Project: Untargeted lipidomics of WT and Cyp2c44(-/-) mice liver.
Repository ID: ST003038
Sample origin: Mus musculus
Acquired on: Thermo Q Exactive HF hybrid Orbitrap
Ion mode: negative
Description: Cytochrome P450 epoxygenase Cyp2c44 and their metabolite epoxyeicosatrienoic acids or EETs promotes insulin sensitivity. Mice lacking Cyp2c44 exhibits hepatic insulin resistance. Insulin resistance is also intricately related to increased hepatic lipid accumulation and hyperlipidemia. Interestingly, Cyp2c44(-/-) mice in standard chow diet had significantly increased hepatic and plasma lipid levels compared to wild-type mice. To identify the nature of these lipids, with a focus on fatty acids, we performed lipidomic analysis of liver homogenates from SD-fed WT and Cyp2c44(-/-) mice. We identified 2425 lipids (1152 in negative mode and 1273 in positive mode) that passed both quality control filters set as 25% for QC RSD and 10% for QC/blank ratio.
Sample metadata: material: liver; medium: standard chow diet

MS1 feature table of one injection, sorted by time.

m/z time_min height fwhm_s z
549.453 6.37 3.3e5 11 -
245.067 6.37 3.2e5 6 -
443.229 6.37 3.2e5 9 -
341.161 6.37 3.0e5 16 -
203.056 6.37 2.9e5 15 -
215.056 6.37 2.7e5 7 -
693.495 6.37 2.3e5 17 -
385.187 6.37 2.2e5 4 -
585.472 6.37 2.1e5 10 -
1003.674 6.39 7.2e5 5 -
327.769 6.40 5.9e5 5 -
330.739 6.40 5.5e5 4 -
325.275 6.42 4.9e5 13 -
478.699 6.43 8.3e5 6 -
435.187 6.43 3.7e5 16 -
922.532 6.43 3.4e5 18 -
342.247 6.45 1.6e6 7 1
283.264 6.45 1.4e6 6 -
469.318 6.45 1.1e6 7 -
427.271 6.45 8.2e5 4 -
660.532 6.45 7.2e5 5 -
983.609 6.45 5.6e5 7 -
285.244 6.45 5.3e5 4 -
455.212 6.45 3.9e5 5 -
427.197 6.45 2.8e5 8 -
455.412 6.46 1.5e6 11 1
439.309 6.46 1.3e6 5 -
683.526 6.46 1.2e6 8 1
987.643 6.46 1.0e6 4 -
483.948 6.46 8.3e5 6 -
590.346 6.46 7.5e5 3 -
784.479 6.46 7.5e5 4 -
566.451 6.46 5.3e5 22 -
538.421 6.46 5.3e5 8 -
533.422 6.46 4.8e5 13 -
493.425 6.46 4.1e5 13 -
564.271 6.46 3.9e5 7 -
301.166 6.46 3.2e5 22 -
445.244 6.46 2.8e5 7 -
339.201 6.46 2.8e5 6 -
881.499 6.48 1.5e6 5 1
638.404 6.48 1.5e6 9 -
808.478 6.48 1.3e6 5 1
593.479 6.48 1.2e6 21 1
483.406 6.48 1.0e6 22 -
493.390 6.48 9.9e5 18 1
457.318 6.48 9.7e5 5 -
884.493 6.48 9.1e5 5 1
311.169 6.48 7.2e5 10 -
452.278 6.48 7.0e5 6 -
522.320 6.48 6.3e5 4 -
466.167 6.48 6.2e5 6 -
627.484 6.48 4.8e5 18 -
477.324 6.48 4.7e5 7 -
674.404 6.48 4.7e5 7 -
589.448 6.48 4.3e5 14 -
285.098 6.48 4.3e5 46 -
582.446 6.48 4.1e5 42 -
653.464 6.48 3.0e5 21 -
368.263 6.50 1.3e6 5 -
918.499 6.50 1.2e6 11 1
321.244 6.50 1.2e6 5 -
810.494 6.50 1.1e6 10 1
949.530 6.50 8.5e5 8 1
886.509 6.50 8.5e5 10 -
834.482 6.50 7.0e5 7 -
359.172 6.50 6.3e5 44 -
487.327 6.50 5.3e5 8 -
325.185 6.50 5.2e5 10 -
503.322 6.50 4.8e5 4 -
343.140 6.50 4.8e5 27 -
303.109 6.50 4.4e5 55 -
697.526 6.50 3.9e5 22 -
297.154 6.50 3.9e5 6 -
842.482 6.50 3.6e5 12 -
868.499 6.50 3.5e5 8 -
541.412 6.50 3.2e5 15 -
451.343 6.50 2.9e5 21 -
399.203 6.50 2.3e5 8 -
400.253 6.52 1.5e6 7 -
437.364 6.52 1.2e6 7 1
981.520 6.52 1.1e6 10 1
443.302 6.52 9.0e5 4 -
658.391 6.52 8.4e5 5 1
475.292 6.52 6.2e5 10 -
291.233 6.52 6.1e5 4 -
501.308 6.52 4.5e5 5 -
461.240 6.52 4.3e5 32 -
527.324 6.52 4.0e5 18 -
391.162 6.52 3.7e5 18 -
513.453 6.52 3.7e5 6 -
459.224 6.52 3.5e5 19 -
709.526 6.52 3.1e5 24 -
413.328 6.52 2.9e5 20 -
512.405 6.52 2.8e5 16 -
399.276 6.54 1.7e6 5 -
395.317 6.54 1.1e6 6 -
459.298 6.54 7.5e5 10 -
417.287 6.54 6.9e5 4 -
327.291 6.54 5.6e5 20 -
443.265 6.54 4.1e5 4 -
341.271 6.54 3.9e5 19 -
315.182 6.54 2.9e5 37 -
431.331 6.55 4.6e5 5 -
607.459 6.55 4.2e5 24 -
651.484 6.55 3.7e5 39 -
421.333 6.55 2.9e5 6 -
914.542 6.55 2.9e5 16 -
257.140 6.55 2.8e5 50 -
479.375 6.55 2.4e5 5 -
625.392 6.57 1.0e6 11 -
507.405 6.57 1.0e6 12 1
860.492 6.57 8.8e5 11 1
852.505 6.57 8.7e5 5 1
539.353 6.57 7.6e5 4 -
355.323 6.57 6.3e5 8 -
725.558 6.57 6.3e5 4 -
890.543 6.57 4.6e5 5 -
836.510 6.57 4.5e5 10 -
576.332 6.57 4.4e5 7 -
639.407 6.57 4.1e5 9 -
227.093 6.57 3.8e5 85 -
329.241 6.57 2.8e5 4 -
227.129 6.57 1.8e5 7 -
427.307 6.59 1.4e6 5 -
590.347 6.59 1.2e6 4 -
620.357 6.59 1.1e6 4 -
395.281 6.59 8.6e5 4 -
552.368 6.59 8.3e5 4 -
622.373 6.59 8.3e5 6 -
524.373 6.59 7.9e5 4 -
429.287 6.59 6.2e5 4 -
894.501 6.59 4.3e5 12 -
890.468 6.59 4.2e5 12 -
311.260 6.59 3.7e5 5 -
201.077 6.59 3.7e5 28 -
213.077 6.59 3.6e5 36 -
215.057 6.59 2.9e5 13 -
630.378 6.60 1.5e6 5 -
606.378 6.60 1.0e6 5 1
660.425 6.60 7.6e5 5 -
548.336 6.60 7.3e5 4 -
662.404 6.60 6.2e5 4 -
604.363 6.60 3.7e5 5 -
463.307 6.60 3.6e5 7 -
461.328 6.63 9.3e5 10 1
469.427 6.63 3.9e5 9 -
371.281 6.64 1.6e6 6 1
433.281 6.64 1.0e6 6 -
565.448 6.64 1.0e6 22 -
453.360 6.64 7.2e5 19 -
241.218 6.64 6.0e5 4 -
383.317 6.64 5.6e5 10 -
649.392 6.64 4.3e5 5 -
443.230 6.64 2.9e5 17 -
872.532 6.64 2.7e5 7 -
265.148 6.66 1.0e6 20 -
429.175 6.66 8.9e5 5 -
423.253 6.66 6.9e5 5 -
591.463 6.66 6.6e5 20 1
507.441 6.66 5.4e5 12 -
439.308 6.66 4.8e5 8 -
487.329 6.66 3.3e5 6 -
802.488 6.66 3.1e5 10 -
739.573 6.66 2.7e5 16 -
739.538 6.66 2.4e5 20 -
609.474 6.67 9.9e5 16 1
627.352 6.67 8.0e5 5 1
579.464 6.67 7.3e5 19 1
661.373 6.67 6.7e5 6 -
681.531 6.67 5.3e5 20 1
597.474 6.67 4.3e5 33 -
695.511 6.67 3.7e5 16 -
247.082 6.67 3.2e5 35 -
641.499 6.67 3.2e5 18 -
511.328 6.67 3.0e5 24 -
485.348 6.67 2.8e5 8 -
239.093 6.67 2.2e5 25 -
273.098 6.69 1.5e6 30 -
581.479 6.69 1.1e6 10 1
283.192 6.69 1.0e6 32 -
623.489 6.69 9.4e5 35 1
445.336 6.69 7.4e5 4 -
637.505 6.69 5.6e5 12 -
683.509 6.69 5.5e5 8 -
723.542 6.69 3.9e5 23 -
261.098 6.69 3.6e5 47 -
411.276 6.69 3.3e5 9 -
303.146 6.69 3.3e5 53 -
693.532 6.69 3.1e5 14 -
217.072 6.69 2.9e5 15 -
605.479 6.69 2.9e5 15 -
413.182 6.69 2.7e5 25 -
311.151 6.69 2.6e5 17 -
241.072 6.69 2.3e5 26 -
781.585 6.69 2.2e5 11 -
325.131 6.69 2.1e5 9 -
283.156 6.69 2.0e5 9 -
271.155 6.69 1.9e5 14 -
231.932 6.71 1.7e6 9 -
